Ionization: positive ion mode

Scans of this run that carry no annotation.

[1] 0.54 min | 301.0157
* [108.0680, 5]
* [111.0436, 5]
* [127.0456, 5]
* [147.0293, 5]
* [148.0284, 6]
* [185.0827, 15]
* [186.0909, 40]
* [211.1028, 6]
* [220.0518, 6]
* [221.0591, 100]
* [222.0652, 6]
* [223.0574, 27]
* [299.1030, 5]
* [301.0125, 14]

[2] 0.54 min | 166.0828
* [83.0568, 5]
* [84.9589, 3]
* [103.0555, 3]
* [105.0214, 3]
* [120.0800, 100]
* [121.0801, 6]
* [148.0682, 5]
* [149.0601, 7]
* [150.8975, 3]
* [151.0417, 3]
* [166.0857, 34]

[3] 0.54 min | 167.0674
* [82.0103, 6]
* [93.0760, 7]
* [103.0569, 11]
* [107.0840, 11]
* [119.0710, 8]
* [120.0807, 100]
* [121.0827, 11]
* [123.0417, 5]
* [137.0620, 7]
* [141.0564, 5]
* [144.9953, 5]
* [148.0704, 5]
* [154.0408, 9]
* [167.0674, 43]

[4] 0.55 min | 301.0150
* [102.0923, 5]
* [169.0840, 6]
* [185.0826, 14]
* [186.0865, 20]
* [204.0332, 8]
* [207.0646, 8]
* [221.0589, 100]
* [222.0617, 4]
* [223.0568, 27]
* [226.0928, 4]
* [235.0343, 4]
* [252.0536, 6]
* [299.1063, 4]
* [301.0155, 16]

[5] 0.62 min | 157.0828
* [83.0427, 12]
* [83.0876, 10]
* [97.0677, 9]
* [98.9822, 9]
* [115.9628, 9]
* [120.0443, 10]
* [121.0637, 10]
* [124.0085, 10]
* [125.0251, 7]
* [139.0346, 12]
* [139.0666, 9]
* [141.0835, 13]
* [142.0404, 11]
* [157.0852, 100]

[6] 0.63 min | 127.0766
* [79.0129, 10]
* [80.0455, 7]
* [81.0095, 9]
* [81.0315, 9]
* [84.9663, 11]
* [85.0282, 9]
* [85.0629, 9]
* [99.0792, 26]
* [108.0473, 7]
* [109.0592, 10]
* [127.0749, 100]

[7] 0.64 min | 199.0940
* [93.0730, 11]
* [109.1047, 8]
* [121.0628, 9]
* [123.1145, 9]
* [126.0453, 10]
* [133.0650, 8]
* [136.0047, 11]
* [137.0572, 11]
* [141.0957, 8]
* [166.0399, 9]
* [172.0654, 10]
* [175.0606, 8]
* [181.0948, 12]
* [199.0965, 100]

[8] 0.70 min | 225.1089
* [111.0317, 8]
* [121.0229, 10]
* [121.0988, 9]
* [133.0237, 9]
* [137.0274, 8]
* [138.0266, 9]
* [168.0633, 8]
* [175.0777, 8]
* [190.9639, 7]
* [195.0387, 8]
* [207.0797, 8]
* [207.1344, 11]
* [219.0150, 8]
* [225.1113, 100]

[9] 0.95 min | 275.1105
* [84.0797, 9]
* [115.0948, 8]
* [117.0649, 8]
* [136.0763, 8]
* [147.0830, 8]
* [158.0793, 8]
* [177.0088, 7]
* [203.0710, 8]
* [211.1329, 8]
* [218.0831, 7]
* [249.0445, 8]
* [250.9407, 7]
* [265.0988, 8]
* [275.1101, 100]

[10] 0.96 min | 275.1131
* [99.0447, 15]
* [125.1061, 6]
* [130.0728, 7]
* [137.0619, 6]
* [137.0875, 6]
* [172.0242, 5]
* [172.1191, 5]
* [180.0676, 8]
* [188.0661, 5]
* [216.0875, 8]
* [224.0812, 5]
* [231.0010, 7]
* [260.1178, 5]
* [275.1120, 100]

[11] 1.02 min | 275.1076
* [85.0279, 41]
* [109.1054, 56]
* [118.0817, 100]
* [127.0418, 41]
* [132.1003, 68]
* [170.1127, 44]
* [174.9616, 46]
* [197.0811, 44]
* [203.0735, 46]
* [218.0984, 73]
* [258.0708, 54]
* [259.1108, 93]

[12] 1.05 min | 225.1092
* [111.9837, 5]
* [121.1008, 5]
* [132.0773, 6]
* [133.0202, 7]
* [190.9631, 4]
* [206.1298, 8]
* [207.1021, 5]
* [207.1378, 11]
* [208.0518, 4]
* [215.0292, 4]
* [223.0656, 4]
* [225.1073, 100]

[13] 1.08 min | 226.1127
* [83.0602, 47]
* [84.0813, 49]
* [97.0636, 35]
* [117.0548, 49]
* [135.1167, 45]
* [151.1117, 61]
* [158.0423, 61]
* [174.9624, 55]
* [181.0364, 100]
* [181.1236, 51]
* [185.0520, 39]
* [187.0209, 37]
* [193.0466, 51]
* [207.1016, 49]

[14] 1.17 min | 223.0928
* [101.0322, 5]
* [108.0563, 4]
* [109.0616, 5]
* [137.0466, 4]
* [148.0591, 4]
* [159.9690, 3]
* [168.0390, 4]
* [170.0291, 4]
* [180.9339, 6]
* [186.0901, 4]
* [187.1140, 5]
* [202.0876, 4]
* [217.0643, 5]
* [223.0960, 100]

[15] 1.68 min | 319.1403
* [107.0847, 4]
* [120.9673, 3]
* [122.1023, 4]
* [138.0261, 4]
* [139.0365, 4]
* [155.1085, 5]
* [155.1439, 4]
* [165.0021, 4]
* [211.0508, 4]
* [229.0745, 3]
* [261.0763, 7]
* [273.0652, 4]
* [303.1279, 7]
* [319.1364, 100]

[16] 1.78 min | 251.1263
* [119.0449, 10]
* [139.0789, 8]
* [152.1048, 7]
* [153.0912, 7]
* [157.0680, 8]
* [188.0578, 11]
* [195.1188, 7]
* [199.0758, 7]
* [223.0515, 7]
* [226.9698, 7]
* [232.0815, 9]
* [235.1341, 7]
* [238.0611, 7]
* [251.1268, 100]

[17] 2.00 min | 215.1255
* [84.9609, 7]
* [123.0813, 9]
* [136.0918, 6]
* [139.0655, 10]
* [155.0742, 4]
* [164.0791, 6]
* [164.9029, 4]
* [168.0739, 6]
* [172.1340, 8]
* [179.1084, 7]
* [196.1035, 5]
* [198.1461, 10]
* [200.0901, 10]
* [215.1273, 100]

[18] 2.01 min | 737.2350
* [133.0511, 16]
* [181.0024, 6]
* [185.0801, 39]
* [227.0885, 10]
* [255.1198, 6]
* [268.0711, 9]
* [281.1057, 6]
* [310.0932, 7]
* [406.1169, 6]
* [498.1493, 100]
* [499.1568, 38]
* [501.1612, 11]
* [517.1266, 18]
* [535.1293, 10]

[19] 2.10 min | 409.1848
* [97.0644, 6]
* [123.0452, 6]
* [165.0938, 5]
* [167.1040, 5]
* [200.0496, 5]
* [216.0515, 5]
* [222.1442, 5]
* [223.0954, 5]
* [225.0560, 5]
* [365.1508, 6]
* [368.2262, 13]
* [391.1982, 10]
* [407.3776, 5]
* [409.1863, 100]

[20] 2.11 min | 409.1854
* [197.1268, 5]
* [209.0769, 9]
* [223.1282, 5]
* [225.1055, 6]
* [225.1240, 6]
* [241.1410, 6]
* [267.0790, 5]
* [292.1198, 7]
* [305.0883, 5]
* [309.1384, 5]
* [368.2249, 12]
* [391.1976, 22]
* [407.1624, 8]
* [409.1898, 100]

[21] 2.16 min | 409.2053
* [133.0235, 14]
* [163.0717, 13]
* [191.0733, 11]
* [193.0137, 11]
* [205.0641, 13]
* [209.0792, 28]
* [222.0852, 23]
* [225.0451, 12]
* [257.1112, 12]
* [325.0669, 13]
* [391.1920, 60]
* [392.1964, 24]
* [407.1474, 11]
* [407.1908, 100]

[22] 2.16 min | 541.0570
* [108.0439, 10]
* [108.0875, 5]
* [156.0117, 60]
* [157.0156, 5]
* [269.1000, 7]
* [269.1355, 8]
* [271.0322, 100]
* [271.1075, 4]
* [272.0303, 14]
* [273.0219, 8]
* [281.1355, 15]
* [283.1517, 7]
* [347.1432, 4]
* [419.2267, 5]

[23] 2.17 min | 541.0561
* [129.0692, 5]
* [156.0112, 47]
* [157.0138, 6]
* [158.0081, 4]
* [247.1379, 4]
* [269.1388, 11]
* [269.1758, 4]
* [271.0316, 100]
* [272.0361, 6]
* [273.0267, 5]
* [281.1379, 5]
* [283.1220, 6]
* [283.1559, 6]
* [313.1583, 4]

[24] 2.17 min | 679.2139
* [191.1062, 12]
* [197.1243, 18]
* [206.1256, 10]
* [232.1587, 13]
* [245.1450, 10]
* [271.0224, 10]
* [391.1487, 12]
* [409.1813, 100]
* [410.1808, 18]
* [413.1785, 10]
* [441.1106, 13]
* [443.2650, 10]
* [541.3334, 13]
* [632.3776, 10]

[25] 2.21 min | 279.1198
* [97.0286, 5]
* [101.0201, 7]
* [101.0547, 5]
* [111.0755, 5]
* [153.0935, 8]
* [185.0500, 6]
* [221.0736, 11]
* [225.1568, 5]
* [233.0427, 5]
* [243.1595, 6]
* [247.0633, 5]
* [259.0304, 6]
* [277.1002, 10]
* [279.1221, 100]

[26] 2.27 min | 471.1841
* [181.0533, 4]
* [189.0707, 4]
* [209.0783, 7]
* [232.0642, 4]
* [234.0871, 10]
* [235.0895, 5]
* [243.0847, 13]
* [253.1526, 3]
* [278.1149, 4]
* [281.1458, 5]
* [325.0930, 4]
* [441.1828, 5]
* [469.1934, 10]
* [471.1826, 100]

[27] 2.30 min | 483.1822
* [151.0333, 6]
* [181.0485, 10]
* [183.0670, 5]
* [245.0900, 6]
* [253.1050, 7]
* [267.1563, 7]
* [281.1368, 18]
* [307.1677, 5]
* [338.1336, 8]
* [366.0831, 7]
* [407.1993, 6]
* [462.1531, 5]
* [481.2260, 7]
* [483.1833, 100]

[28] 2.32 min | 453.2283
* [179.0705, 6]
* [207.0742, 7]
* [225.1029, 8]
* [248.0935, 11]
* [252.0909, 7]
* [252.1223, 8]
* [265.1419, 9]
* [267.1555, 9]
* [361.0917, 7]
* [382.2482, 7]
* [412.0737, 7]
* [435.2170, 17]
* [451.2114, 29]
* [453.2282, 100]

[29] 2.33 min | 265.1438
* [119.0863, 8]
* [144.0959, 5]
* [145.0681, 7]
* [147.0771, 9]
* [155.1055, 6]
* [156.0890, 5]
* [159.0883, 5]
* [175.0759, 9]
* [176.0783, 5]
* [187.1100, 8]
* [193.0641, 5]
* [193.0916, 8]
* [247.1331, 7]
* [265.1430, 100]

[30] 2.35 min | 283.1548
* [127.0742, 6]
* [170.0947, 6]
* [189.1318, 6]
* [221.0824, 5]
* [225.1055, 7]
* [227.0807, 6]
* [239.1266, 5]
* [251.0839, 27]
* [265.1337, 20]
* [266.1426, 7]
* [269.0420, 5]
* [272.0744, 6]
* [281.1299, 16]
* [283.1513, 100]

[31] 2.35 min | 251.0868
* [103.0373, 40]
* [110.9758, 43]
* [116.0571, 33]
* [138.0921, 36]
* [147.0404, 37]
* [162.9853, 30]
* [175.0876, 42]
* [177.0691, 31]
* [184.1909, 39]
* [195.1181, 48]
* [227.0734, 40]
* [233.0767, 45]
* [237.0258, 31]
* [251.0897, 100]

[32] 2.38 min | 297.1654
* [85.0271, 11]
* [114.0558, 7]
* [131.0479, 11]
* [145.0629, 11]
* [149.0609, 11]
* [161.0624, 7]
* [161.0751, 8]
* [191.1112, 16]
* [203.0651, 9]
* [212.0592, 11]
* [245.1222, 12]
* [279.1598, 10]
* [295.1520, 13]
* [297.1673, 100]

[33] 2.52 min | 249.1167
* [91.0528, 8]
* [101.0683, 9]
* [152.0680, 11]
* [157.0518, 9]
* [161.0977, 8]
* [163.0278, 9]
* [172.0573, 9]
* [174.0635, 13]
* [183.0733, 12]
* [205.0920, 15]
* [227.0515, 8]
* [227.1083, 8]
* [235.0487, 9]
* [249.1147, 100]

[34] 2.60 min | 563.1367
* [87.0500, 6]
* [131.0494, 5]
* [265.0958, 7]
* [267.1537, 11]
* [269.0787, 6]
* [281.1053, 6]
* [291.1212, 8]
* [323.1496, 15]
* [335.0835, 6]
* [365.0898, 6]
* [378.0643, 6]
* [393.1272, 6]
* [561.1885, 8]
* [563.1396, 100]

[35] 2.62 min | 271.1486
* [83.0539, 51]
* [95.0783, 47]
* [119.0869, 56]
* [123.0801, 74]
* [127.0488, 51]
* [156.0122, 42]
* [161.0639, 100]
* [169.0346, 58]
* [191.1122, 60]
* [215.0904, 60]
* [249.1290, 54]
* [251.0826, 56]
* [254.1319, 39]
* [255.1233, 56]

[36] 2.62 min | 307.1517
* [78.0310, 9]
* [113.0666, 8]
* [121.0965, 9]
* [123.0833, 7]
* [123.1185, 7]
* [136.0607, 15]
* [165.1016, 10]
* [179.9996, 8]
* [236.1227, 11]
* [247.0989, 16]
* [252.0879, 9]
* [263.0652, 8]
* [275.0934, 11]
* [307.1492, 100]

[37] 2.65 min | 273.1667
* [144.9808, 3]
* [145.0321, 3]
* [153.0207, 3]
* [174.0731, 4]
* [180.0575, 4]
* [183.1325, 3]
* [186.0731, 3]
* [189.1183, 3]
* [201.0786, 3]
* [210.0578, 4]
* [219.0559, 3]
* [257.7915, 4]
* [271.1347, 6]
* [273.1679, 100]

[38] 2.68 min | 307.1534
* [107.0724, 5]
* [119.0361, 7]
* [137.0526, 5]
* [151.0377, 6]
* [151.1000, 8]
* [162.0887, 6]
* [173.0585, 5]
* [179.0709, 6]
* [220.0849, 5]
* [279.0908, 6]
* [287.0882, 6]
* [289.1423, 8]
* [305.1370, 25]
* [307.1503, 100]

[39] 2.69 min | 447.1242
* [103.0800, 8]
* [175.0809, 8]
* [197.0390, 9]
* [208.0557, 8]
* [221.0474, 8]
* [228.1445, 11]
* [332.1447, 10]
* [334.2113, 8]
* [343.1002, 9]
* [375.1590, 9]
* [409.0635, 9]
* [429.2760, 17]
* [445.1091, 15]
* [447.1212, 100]

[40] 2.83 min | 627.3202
* [181.0487, 3]
* [273.1065, 2]
* [285.1261, 3]
* [363.1781, 4]
* [365.1502, 3]
* [365.1954, 2]
* [367.1784, 3]
* [369.2252, 3]
* [416.9727, 2]
* [569.3126, 13]
* [623.0322, 3]
* [624.0323, 12]
* [625.0414, 4]
* [627.3184, 100]

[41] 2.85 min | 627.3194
* [148.0655, 5]
* [151.0423, 5]
* [285.1397, 4]
* [291.0808, 4]
* [313.0094, 5]
* [325.1627, 6]
* [365.1918, 15]
* [366.1955, 5]
* [367.2119, 9]
* [368.2130, 4]
* [569.3068, 14]
* [624.0358, 38]
* [625.3495, 5]
* [627.3196, 100]

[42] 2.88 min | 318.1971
* [89.0595, 37]
* [124.0799, 18]
* [133.0851, 100]
* [146.0878, 15]
* [147.0419, 10]
* [155.0970, 22]
* [165.0559, 12]
* [167.0339, 61]
* [177.1097, 25]
* [197.0432, 12]
* [199.1262, 21]
* [245.1380, 10]
* [283.1543, 13]
* [318.1981, 29]

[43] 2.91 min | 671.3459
* [181.0496, 2]
* [245.0679, 2]
* [263.0808, 2]
* [305.1338, 2]
* [351.1749, 2]
* [483.1692, 2]
* [485.2000, 3]
* [487.1821, 3]
* [570.1361, 2]
* [613.3404, 18]
* [614.3452, 2]
* [615.3429, 2]
* [669.3290, 2]
* [671.3447, 100]

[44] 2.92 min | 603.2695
* [167.0706, 4]
* [173.0562, 3]
* [181.0481, 5]
* [190.0650, 2]
* [205.0879, 2]
* [209.0496, 4]
* [227.0583, 15]
* [245.0699, 33]
* [263.0798, 38]
* [264.0864, 4]
* [265.1057, 5]
* [415.1636, 100]
* [416.1661, 12]
* [433.1815, 3]

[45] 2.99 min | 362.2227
* [80.0539, 44]
* [89.0576, 100]
* [102.0605, 20]
* [115.0728, 13]
* [124.0806, 33]
* [133.0850, 99]
* [146.0933, 14]
* [155.0980, 22]
* [177.1116, 52]
* [178.1189, 11]
* [243.1536, 11]
* [265.1767, 15]
* [282.0794, 11]
* [362.2190, 41]

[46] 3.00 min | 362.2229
* [80.0544, 26]
* [87.0439, 9]
* [89.0588, 76]
* [102.0669, 28]
* [111.0732, 10]
* [124.0803, 30]
* [133.0871, 100]
* [146.0932, 24]
* [155.0986, 24]
* [168.1089, 10]
* [177.1114, 44]
* [199.1270, 17]
* [221.1407, 11]
* [362.2263, 18]

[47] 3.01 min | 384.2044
* [89.0628, 5]
* [133.0868, 2]
* [166.0918, 2]
* [177.1126, 2]
* [179.0965, 2]
* [210.1163, 3]
* [258.1401, 2]
* [284.1598, 2]
* [347.1468, 2]
* [349.1936, 2]
* [365.1977, 4]
* [381.6948, 4]
* [382.2036, 6]
* [384.2041, 100]

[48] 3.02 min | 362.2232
* [80.0549, 27]
* [87.0460, 7]
* [89.0590, 100]
* [124.0788, 24]
* [129.9944, 7]
* [133.0853, 74]
* [137.0934, 7]
* [146.0924, 15]
* [155.0995, 51]
* [157.1315, 7]
* [167.0697, 15]
* [177.1109, 70]
* [199.1229, 8]
* [362.2249, 29]

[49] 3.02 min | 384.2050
* [89.0621, 5]
* [99.0424, 4]
* [123.0396, 3]
* [134.0966, 3]
* [144.0781, 3]
* [155.1031, 3]
* [166.0894, 5]
* [205.1274, 3]
* [210.1190, 4]
* [229.0851, 3]
* [232.1340, 7]
* [381.6920, 7]
* [382.1947, 8]
* [384.2036, 100]

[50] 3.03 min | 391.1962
* [125.0933, 8]
* [151.0334, 7]
* [183.0609, 8]
* [188.1046, 11]
* [193.0849, 7]
* [197.1344, 7]
* [205.1322, 7]
* [229.0529, 7]
* [263.1029, 7]
* [320.0403, 9]
* [328.1694, 8]
* [380.1869, 7]
* [389.1691, 13]
* [391.1956, 100]

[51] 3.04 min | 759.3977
* [181.0494, 12]
* [283.1632, 8]
* [341.1912, 3]
* [349.1603, 3]
* [351.1701, 4]
* [352.1780, 4]
* [367.1960, 4]
* [452.1605, 3]
* [453.2511, 3]
* [517.1722, 3]
* [582.6553, 3]
* [701.3936, 12]
* [757.3712, 3]
* [759.3948, 100]

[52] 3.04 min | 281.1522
* [83.0863, 33]
* [87.0489, 38]
* [123.0402, 100]
* [133.0586, 63]
* [134.0601, 36]
* [165.0705, 32]
* [180.1101, 38]
* [186.0726, 36]
* [188.0637, 38]
* [211.9977, 40]
* [217.0635, 32]
* [265.1430, 48]
* [268.0972, 42]
* [279.1549, 40]

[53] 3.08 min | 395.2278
* [89.0592, 75]
* [133.0852, 100]
* [144.0782, 35]
* [155.0985, 23]
* [166.0911, 98]
* [177.1154, 22]
* [188.1044, 52]
* [199.1227, 16]
* [207.1048, 10]
* [210.1118, 24]
* [221.1361, 19]
* [262.1459, 9]
* [393.1492, 14]
* [393.1893, 24]

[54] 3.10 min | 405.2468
* [89.0620, 12]
* [111.0719, 8]
* [124.0802, 15]
* [133.0880, 12]
* [146.0935, 7]
* [177.1120, 12]
* [208.0677, 5]
* [221.1396, 9]
* [233.0842, 5]
* [255.1855, 5]
* [309.1940, 5]
* [351.1004, 5]
* [403.1813, 5]
* [405.2461, 100]

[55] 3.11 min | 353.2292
* [163.0662, 4]
* [205.1266, 4]
* [207.0767, 4]
* [207.2109, 4]
* [265.0889, 4]
* [275.2010, 5]
* [291.1560, 6]
* [331.1559, 4]
* [335.2236, 22]
* [337.2301, 4]
* [351.1320, 4]
* [351.1750, 25]
* [351.2086, 25]
* [353.2294, 100]

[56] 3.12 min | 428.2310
* [133.0882, 5]
* [144.0760, 2]
* [177.1147, 6]
* [188.1031, 9]
* [210.1119, 4]
* [232.0790, 2]
* [254.1429, 4]
* [310.8076, 2]
* [375.2188, 2]
* [417.2391, 5]
* [425.2235, 6]
* [425.7249, 12]
* [426.2238, 5]
* [428.2319, 100]

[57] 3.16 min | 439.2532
* [89.0587, 97]
* [133.0853, 100]
* [144.0782, 16]
* [155.0993, 26]
* [166.0912, 56]
* [175.0941, 15]
* [177.1101, 51]
* [188.1019, 32]
* [199.1238, 21]
* [210.1167, 20]
* [221.1371, 18]
* [232.1317, 29]
* [283.1740, 9]
* [437.2178, 25]

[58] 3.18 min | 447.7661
* [89.0577, 92]
* [103.0365, 41]
* [133.0852, 100]
* [144.0764, 61]
* [149.0970, 34]
* [166.0901, 63]
* [177.1080, 42]
* [188.1054, 60]
* [195.0934, 67]
* [210.1191, 61]
* [221.1351, 45]
* [298.1627, 34]
* [425.2186, 47]
* [439.2521, 87]

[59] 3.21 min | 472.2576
* [87.0447, 3]
* [89.0598, 6]
* [133.0854, 7]
* [166.0900, 3]
* [210.1221, 2]
* [254.1426, 4]
* [259.0821, 2]
* [276.1585, 2]
* [298.1671, 2]
* [461.2616, 7]
* [469.2500, 8]
* [469.7473, 12]
* [470.2552, 2]
* [472.2567, 100]

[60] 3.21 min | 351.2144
* [102.9713, 2]
* [153.0931, 2]
* [167.0693, 2]
* [169.0758, 3]
* [196.1206, 3]
* [222.0493, 2]
* [235.0778, 2]
* [235.0997, 5]
* [293.1768, 5]
* [295.1621, 2]
* [333.1982, 10]
* [349.1643, 8]
* [349.1920, 6]
* [351.2144, 100]

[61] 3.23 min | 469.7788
* [89.0588, 57]
* [133.0831, 96]
* [144.0748, 82]
* [166.0894, 78]
* [167.0918, 35]
* [177.0862, 30]
* [188.0964, 34]
* [210.1152, 58]
* [221.1378, 41]
* [254.1448, 77]
* [459.2864, 29]
* [461.2684, 70]
* [467.2613, 100]
* [468.2323, 30]

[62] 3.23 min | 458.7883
* [89.0581, 75]
* [133.0855, 100]
* [144.0782, 46]
* [166.0900, 40]
* [177.1094, 76]
* [186.1190, 13]
* [188.1033, 42]
* [199.1260, 23]
* [210.1150, 26]
* [221.1414, 43]
* [240.1353, 13]
* [450.2715, 14]
* [457.1546, 36]
* [457.2307, 60]

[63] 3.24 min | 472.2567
* [89.0598, 8]
* [144.0768, 10]
* [166.0900, 7]
* [177.1082, 4]
* [210.1137, 4]
* [254.1395, 3]
* [269.1063, 3]
* [461.2702, 8]
* [461.7564, 4]
* [469.2485, 17]
* [469.7400, 4]
* [470.2596, 6]
* [470.2872, 6]
* [472.2573, 100]

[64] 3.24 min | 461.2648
* [87.0470, 16]
* [89.0588, 100]
* [133.0858, 76]
* [144.0770, 65]
* [164.1049, 13]
* [166.0894, 48]
* [177.1084, 25]
* [188.1061, 26]
* [210.1177, 38]
* [221.1397, 17]
* [232.1339, 13]
* [276.1597, 13]
* [389.1606, 11]
* [459.2029, 19]

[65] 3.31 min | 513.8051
* [89.0588, 100]
* [90.0626, 25]
* [133.0847, 79]
* [144.0772, 32]
* [166.0879, 27]
* [177.1134, 24]
* [188.1034, 31]
* [210.1111, 60]
* [232.1307, 45]
* [243.1569, 34]
* [262.1299, 23]
* [505.2951, 47]
* [505.7932, 26]
* [511.2878, 26]

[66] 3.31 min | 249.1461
* [127.0707, 9]
* [139.0054, 9]
* [149.0594, 7]
* [151.0416, 6]
* [154.9990, 7]
* [155.1021, 6]
* [162.0606, 11]
* [163.0396, 9]
* [164.0702, 6]
* [173.9797, 12]
* [203.1075, 7]
* [218.1342, 9]
* [247.1388, 7]
* [249.1459, 100]

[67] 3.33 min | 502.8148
* [89.0595, 100]
* [103.0413, 24]
* [133.0849, 95]
* [144.0745, 24]
* [155.1017, 17]
* [177.1149, 24]
* [188.1031, 33]
* [199.1250, 39]
* [254.1396, 14]
* [276.1614, 15]
* [409.7152, 14]
* [450.2668, 14]
* [501.2220, 17]
* [501.2594, 38]

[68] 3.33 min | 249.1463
* [81.0683, 10]
* [133.0672, 8]
* [145.0974, 7]
* [157.0877, 8]
* [163.0432, 8]
* [174.0748, 7]
* [184.0710, 7]
* [199.0386, 9]
* [206.0389, 7]
* [218.0876, 8]
* [221.1162, 7]
* [247.0994, 7]
* [247.1319, 9]
* [249.1475, 100]

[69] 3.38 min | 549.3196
* [87.0460, 14]
* [89.0585, 66]
* [131.0706, 16]
* [133.0846, 100]
* [134.0907, 20]
* [144.0753, 23]
* [166.0892, 60]
* [177.1114, 35]
* [188.1041, 38]
* [210.1172, 21]
* [221.1409, 39]
* [232.1317, 36]
* [254.1455, 21]
* [546.2837, 36]

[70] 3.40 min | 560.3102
* [133.0871, 7]
* [166.0916, 5]
* [210.1159, 5]
* [221.0544, 2]
* [221.1418, 4]
* [232.1290, 4]
* [549.3189, 4]
* [549.8171, 3]
* [550.3193, 3]
* [557.3002, 9]
* [557.8024, 7]
* [557.8361, 6]
* [558.3275, 5]
* [560.3102, 100]

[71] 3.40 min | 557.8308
* [89.0588, 42]
* [133.0834, 50]
* [166.0912, 42]
* [177.1127, 79]
* [188.1032, 81]
* [205.0899, 30]
* [232.1293, 90]
* [263.1277, 30]
* [378.1348, 35]
* [538.3210, 43]
* [549.8258, 65]
* [555.3067, 36]
* [556.2811, 37]
* [557.8256, 100]

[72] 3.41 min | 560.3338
* [80.0541, 14]
* [89.0595, 65]
* [102.0665, 12]
* [124.0807, 22]
* [133.0854, 100]
* [155.1002, 26]
* [166.0877, 13]
* [177.1127, 54]
* [188.1044, 10]
* [199.1258, 17]
* [221.1383, 44]
* [265.1686, 11]
* [349.1964, 10]
* [549.8188, 10]

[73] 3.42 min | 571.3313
* [89.0581, 64]
* [133.0845, 71]
* [166.0896, 22]
* [177.1119, 35]
* [184.0735, 100]
* [188.1051, 49]
* [210.1143, 23]
* [221.1344, 14]
* [232.1272, 29]
* [254.1393, 18]
* [567.8094, 19]
* [568.3013, 28]
* [569.3276, 13]
* [571.3361, 21]

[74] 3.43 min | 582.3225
* [89.0582, 5]
* [133.0835, 6]
* [177.1129, 3]
* [184.0724, 5]
* [210.1176, 5]
* [232.1273, 4]
* [254.1444, 7]
* [339.1227, 3]
* [571.3329, 8]
* [579.3168, 8]
* [579.8430, 11]
* [580.2957, 3]
* [580.3433, 9]
* [582.3217, 100]

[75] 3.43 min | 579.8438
* [89.0583, 21]
* [133.0859, 53]
* [155.0973, 19]
* [177.1088, 49]
* [188.1037, 22]
* [199.1275, 20]
* [211.0621, 17]
* [221.1359, 33]
* [232.1256, 29]
* [298.1662, 24]
* [571.3281, 30]
* [571.8336, 39]
* [578.2927, 28]
* [579.8419, 100]

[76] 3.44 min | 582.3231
* [89.0576, 11]
* [133.0834, 11]
* [177.1087, 6]
* [184.0710, 5]
* [188.1034, 8]
* [221.1368, 5]
* [232.1317, 9]
* [571.3322, 10]
* [571.8356, 5]
* [579.3080, 8]
* [579.8063, 9]
* [579.8441, 8]
* [580.3407, 6]
* [582.3223, 100]

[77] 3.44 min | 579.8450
* [89.0565, 52]
* [102.0675, 32]
* [124.0819, 39]
* [133.0854, 100]
* [166.0907, 40]
* [177.1102, 47]
* [199.1248, 26]
* [219.1217, 24]
* [221.1323, 28]
* [239.1166, 25]
* [243.1528, 38]
* [265.1647, 35]
* [571.3347, 36]
* [579.8522, 37]

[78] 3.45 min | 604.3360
* [89.0608, 4]
* [120.0361, 2]
* [133.0838, 9]
* [166.0883, 2]
* [177.1121, 5]
* [188.1048, 3]
* [210.1192, 7]
* [276.1529, 3]
* [593.3474, 4]
* [593.8563, 5]
* [601.3232, 9]
* [601.8557, 11]
* [602.3641, 8]
* [604.3370, 100]

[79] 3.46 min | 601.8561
* [89.0597, 36]
* [133.0840, 45]
* [177.1110, 48]
* [254.1442, 40]
* [255.1143, 16]
* [276.1594, 30]
* [297.1522, 17]
* [319.1006, 16]
* [327.1707, 14]
* [446.1948, 15]
* [593.3440, 100]
* [593.8482, 38]
* [594.3579, 31]
* [599.8834, 17]

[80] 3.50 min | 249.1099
* [99.0468, 12]
* [115.0088, 5]
* [117.0686, 7]
* [127.0132, 9]
* [167.0717, 5]
* [179.1028, 4]
* [185.0553, 7]
* [193.9821, 5]
* [218.0669, 6]
* [228.1154, 5]
* [235.0568, 9]
* [245.0278, 7]
* [247.0769, 9]
* [249.1065, 100]

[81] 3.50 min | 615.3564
* [89.0614, 90]
* [133.0870, 100]
* [166.0901, 50]
* [177.1122, 59]
* [188.1042, 95]
* [210.1161, 61]
* [221.1385, 47]
* [232.1289, 35]
* [254.1427, 45]
* [283.1668, 37]
* [611.8317, 91]
* [612.2686, 44]
* [612.8234, 38]
* [613.2868, 34]

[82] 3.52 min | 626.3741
* [89.0602, 8]
* [133.0845, 15]
* [155.1021, 7]
* [177.1096, 8]
* [221.1391, 9]
* [243.1517, 4]
* [245.9401, 5]
* [247.9322, 5]
* [265.1666, 4]
* [541.0024, 7]
* [622.0223, 7]
* [623.0310, 100]
* [623.8711, 4]
* [624.0292, 30]

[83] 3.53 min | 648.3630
* [89.0586, 15]
* [131.0933, 6]
* [133.0871, 14]
* [155.0949, 7]
* [177.1126, 12]
* [188.1042, 8]
* [210.1155, 11]
* [276.1517, 13]
* [637.3771, 23]
* [637.8728, 11]
* [645.3457, 9]
* [645.8785, 20]
* [646.3815, 22]
* [648.3649, 100]

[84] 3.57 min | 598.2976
* [124.9981, 8]
* [133.0877, 3]
* [184.0727, 100]
* [185.0746, 6]
* [217.0797, 4]
* [223.0673, 3]
* [259.1667, 3]
* [379.2119, 4]
* [399.1874, 3]
* [495.1977, 3]
* [595.2383, 3]
* [595.3384, 6]
* [596.3564, 4]
* [598.2974, 83]

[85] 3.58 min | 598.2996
* [124.9990, 6]
* [184.0742, 100]
* [189.1136, 4]
* [265.1581, 4]
* [335.1651, 5]
* [336.1924, 5]
* [401.1208, 4]
* [407.2334, 5]
* [428.1968, 5]
* [505.2433, 5]
* [595.3165, 8]
* [595.3698, 8]
* [596.3525, 7]
* [598.3008, 69]

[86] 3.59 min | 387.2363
* [116.0522, 3]
* [165.0892, 3]
* [167.0699, 3]
* [203.1175, 3]
* [245.1609, 3]
* [247.0798, 4]
* [291.1664, 3]
* [294.0898, 3]
* [339.0709, 3]
* [339.1251, 4]
* [368.9984, 3]
* [379.7325, 4]
* [385.2215, 6]
* [387.2359, 100]

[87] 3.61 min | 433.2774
* [129.0738, 2]
* [131.0842, 1]
* [176.1156, 3]
* [191.0724, 1]
* [234.1181, 2]
* [249.1176, 2]
* [251.1254, 2]
* [264.1420, 2]
* [287.1512, 2]
* [310.1651, 1]
* [376.1553, 2]
* [389.2799, 1]
* [431.2541, 2]
* [433.2789, 100]

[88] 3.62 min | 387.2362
* [119.0834, 7]
* [167.0685, 5]
* [181.1257, 5]
* [185.1162, 4]
* [227.0952, 5]
* [249.1150, 3]
* [259.0819, 3]
* [273.1831, 4]
* [274.1509, 3]
* [287.1521, 4]
* [303.1766, 3]
* [339.0926, 4]
* [355.2116, 3]
* [387.2343, 100]

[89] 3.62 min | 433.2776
* [207.0684, 1]
* [287.0930, 1]
* [287.1469, 3]
* [288.1535, 2]
* [299.1101, 2]
* [353.2157, 1]
* [413.2146, 1]
* [416.2054, 1]
* [417.2408, 2]
* [423.9629, 2]
* [431.2049, 2]
* [431.2278, 2]
* [431.2555, 3]
* [433.2758, 100]

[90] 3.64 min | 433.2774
* [184.1357, 2]
* [213.1094, 2]
* [252.1304, 1]
* [263.1200, 1]
* [287.1466, 2]
* [375.2039, 2]
* [377.2308, 2]
* [399.1314, 2]
* [413.2134, 1]
* [419.2468, 1]
* [431.1674, 2]
* [431.2157, 3]
* [431.2618, 3]
* [433.2763, 100]

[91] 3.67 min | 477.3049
* [87.0415, 4]
* [89.0443, 7]
* [124.0804, 5]
* [146.0947, 8]
* [177.1099, 4]
* [206.0710, 4]
* [245.1363, 6]
* [267.1583, 7]
* [305.1541, 7]
* [365.1949, 4]
* [475.1834, 5]
* [475.2212, 6]
* [475.2820, 7]
* [477.3033, 100]
